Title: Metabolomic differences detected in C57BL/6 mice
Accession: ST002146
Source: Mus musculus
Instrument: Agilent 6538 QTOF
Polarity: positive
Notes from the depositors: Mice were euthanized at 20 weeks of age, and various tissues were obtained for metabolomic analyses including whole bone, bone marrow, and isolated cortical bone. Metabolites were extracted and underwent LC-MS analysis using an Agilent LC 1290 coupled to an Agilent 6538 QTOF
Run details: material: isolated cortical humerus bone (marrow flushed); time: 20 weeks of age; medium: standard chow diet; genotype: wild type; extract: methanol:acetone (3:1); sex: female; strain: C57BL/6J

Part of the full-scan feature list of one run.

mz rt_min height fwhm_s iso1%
118.938 23.94 1.2e3 15 -
245.095 23.96 2.7e3 7 -
460.919 23.96 2.1e3 93 -
438.194 23.96 1.7e3 25 -
777.799 23.96 1.5e3 19 -
1373.696 23.96 1.3e3 30 -
113.105 23.96 1.2e3 18 -
289.155 23.98 3.0e3 27 -
213.144 23.98 2.3e3 14 -
734.802 23.98 1.9e3 18 -
706.885 23.98 1.3e3 52 -
282.271 24.00 2.4e3 11 -
228.954 24.00 2.3e3 14 -
453.164 24.00 2.0e3 29 -
291.116 24.00 1.6e3 57 -
324.322 24.00 1.2e3 40 -
1142.721 24.03 1.8e3 26 -
540.887 24.05 7.8e3 34 -
163.125 24.05 1.8e3 25 -
761.829 24.05 1.7e3 23 -
800.848 24.05 1.4e3 8 -
453.157 24.07 2.1e3 20 -
709.819 24.07 1.6e3 20 -
447.901 24.10 2.6e3 14 -
703.865 24.10 2.6e3 12 -
144.137 24.10 1.5e3 15 -
392.930 24.10 1.5e3 69 -
1007.763 24.10 1.4e3 31 -
229.138 24.10 1.2e3 27 -
199.125 24.10 1.2e3 34 -
268.257 24.12 2.6e3 97 -
514.872 24.12 1.5e3 15 -
170.959 24.12 1.3e3 45 -
118.938 24.12 1.2e3 15 -
228.949 24.14 2.4e3 12 -
664.874 24.14 1.8e3 12 -
126.973 24.16 2.5e3 18 -
610.910 24.16 1.7e3 22 -
502.931 24.16 1.4e3 30 -
289.119 24.19 3.1e3 33 -
213.139 24.19 2.3e3 14 -
802.788 24.19 2.3e3 8 -
596.894 24.19 2.0e3 30 -
709.810 24.19 1.5e3 5 -
640.812 24.19 1.4e3 20 -
1076.774 24.19 1.2e3 27 -
106.955 24.21 2.8e3 99 -
502.923 24.21 1.8e3 31 -
149.110 24.21 1.5e3 15 -
528.902 24.23 1.6e3 38 -
708.800 24.23 1.3e3 16 -
600.835 24.23 1.2e3 16 -
1024.735 24.23 1.2e3 11 -
434.939 24.25 1.4e3 12 -
388.935 24.25 1.3e3 40 -
557.866 24.25 1.3e3 15 -
298.965 24.28 4.0e3 19 -
269.985 24.28 2.4e3 18 -
121.964 24.28 1.2e3 31 -
282.277 24.30 2.6e3 25 -
453.164 24.30 1.6e3 22 -
198.993 24.30 1.5e3 31 -
311.002 24.32 1.7e3 41 -
126.093 24.32 1.5e3 8 -
860.737 24.32 1.3e3 31 -
160.031 24.35 2.0e3 11 -
664.883 24.35 1.5e3 12 -
514.872 24.35 1.5e3 11 -
800.848 24.35 1.3e3 14 -
162.996 24.37 4.9e3 26 -
437.183 24.37 2.4e3 20 38
804.838 24.37 1.5e3 10 -
447.283 24.37 1.4e3 5 -
610.902 24.39 1.6e3 20 -
446.886 24.39 1.6e3 31 -
118.968 24.39 1.5e3 19 -
744.839 24.41 4.6e3 14 -
336.918 24.41 4.1e3 25 -
379.913 24.41 1.8e3 11 -
190.039 24.41 1.6e3 46 -
732.871 24.41 1.6e3 14 -
530.847 24.41 1.5e3 16 -
320.949 24.41 1.4e3 25 -
1018.816 24.41 1.2e3 18 -
162.992 24.44 5.0e3 10 -
802.788 24.44 2.0e3 14 -
666.813 24.44 1.6e3 12 -
708.791 24.44 1.2e3 15 -
333.150 24.46 1.2e3 25 -
732.862 24.48 1.6e3 12 -
144.137 24.48 1.2e3 26 -
141.134 24.50 1.9e3 26 -
1142.719 24.50 1.5e3 7 -
240.230 24.53 1.8e3 30 -
786.816 24.55 2.0e3 19 -
252.965 24.57 2.3e3 67 -
126.969 24.57 2.3e3 14 -
413.261 24.57 1.4e3 10 -
800.857 24.57 1.2e3 23 -
165.135 24.62 1.6e3 8 -
353.047 24.62 1.3e3 10 -
240.171 24.62 1.2e3 14 -
551.346 24.62 1.2e3 33 -
502.931 24.64 1.6e3 10 -
333.144 24.64 1.2e3 19 -
106.955 24.66 2.5e3 12 -
343.216 24.66 1.3e3 64 -
732.871 24.69 1.5e3 14 -
282.277 24.71 2.0e3 20 -
174.143 24.75 1.6e3 25 -
651.864 24.84 1.8e3 11 -
